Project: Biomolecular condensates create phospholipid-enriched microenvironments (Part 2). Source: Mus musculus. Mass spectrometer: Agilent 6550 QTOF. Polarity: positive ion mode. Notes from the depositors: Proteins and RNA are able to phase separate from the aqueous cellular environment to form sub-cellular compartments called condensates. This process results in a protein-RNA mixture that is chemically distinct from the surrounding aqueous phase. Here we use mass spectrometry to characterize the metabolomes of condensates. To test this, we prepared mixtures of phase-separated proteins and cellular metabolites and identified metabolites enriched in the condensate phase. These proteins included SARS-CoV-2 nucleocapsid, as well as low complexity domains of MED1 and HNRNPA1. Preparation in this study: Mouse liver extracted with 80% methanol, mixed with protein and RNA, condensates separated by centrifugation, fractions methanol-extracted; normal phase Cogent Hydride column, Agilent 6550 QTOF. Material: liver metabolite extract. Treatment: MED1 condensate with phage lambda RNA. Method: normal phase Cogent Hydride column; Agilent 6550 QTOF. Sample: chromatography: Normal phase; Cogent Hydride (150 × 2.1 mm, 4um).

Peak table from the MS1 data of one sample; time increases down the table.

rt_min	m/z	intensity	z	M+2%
26.73	259.2	2.9e3	-	-
26.73	341.3	2.4e3	-	-
26.73	300.3	2.1e3	-	-
26.74	699.1	2.3e4	1	28
26.74	247.1	1.4e4	-	-
26.74	449.3	1.4e4	1	-
26.74	129.1	1.0e4	-	-
26.74	192.1	9.3e3	-	-
26.74	1029.1	7.9e3	-	-
26.74	259.1	7.4e3	-	-
26.74	103.1	6.3e3	-	-
26.74	297.3	3.6e3	-	-
26.74	341.3	3.1e3	-	-
26.74	213.1	3.0e3	-	-
26.74	327.3	2.7e3	-	-
26.76	462.1	1.4e4	-	-
26.76	433.2	7.7e3	-	-
26.76	133.1	5.2e3	-	-
26.76	187.1	4.8e3	-	-
26.76	89.1	4.6e3	-	-
26.76	371.3	4.4e3	-	-
26.76	1031.1	3.5e3	-	-
26.76	201.1	3.4e3	-	-
26.78	350.2	2.4e4	-	-
26.78	369.2	5.0e3	-	-
26.78	177.1	5.0e3	-	-
26.78	344.0	4.8e3	-	-
26.78	349.0	3.9e3	-	-
26.79	991.1	1.4e4	1	-
26.79	683.1	1.2e4	-	-
26.82	975.2	1.1e4	-	-
26.84	121.1	1.1e4	-	-
26.89	222.1	2.3e4	-	-
26.91	645.1	3.8e4	-	-
26.91	46.1	1.1e4	-	-
26.91	131.1	9.4e3	-	-
27.02	310.1	1.1e4	-	-
27.04	347.1	2.9e4	-	-
27.04	190.1	1.3e4	-	-
27.09	968.1	1.7e4	-	-
27.14	420.3	1.5e4	-	-
27.17	203.1	1.4e4	-	-
27.27	239.1	1.8e4	-	-
27.27	204.1	1.5e4	-	-
27.34	317.1	2.7e4	-	-
27.37	342.2	1.6e4	-	-
27.40	325.2	1.7e4	-	-
27.42	190.1	1.6e4	-	-
27.47	317.1	1.9e4	-	-
27.65	149.0	1.9e4	-	-
27.73	325.2	1.7e4	-	-
27.88	317.1	2.8e4	-	-
27.88	638.1	1.8e4	-	-
28.13	149.0	2.0e4	-	-
28.61	638.1	1.9e4	-	-
28.63	149.0	1.9e4	-	-
28.70	222.1	1.8e4	-	-
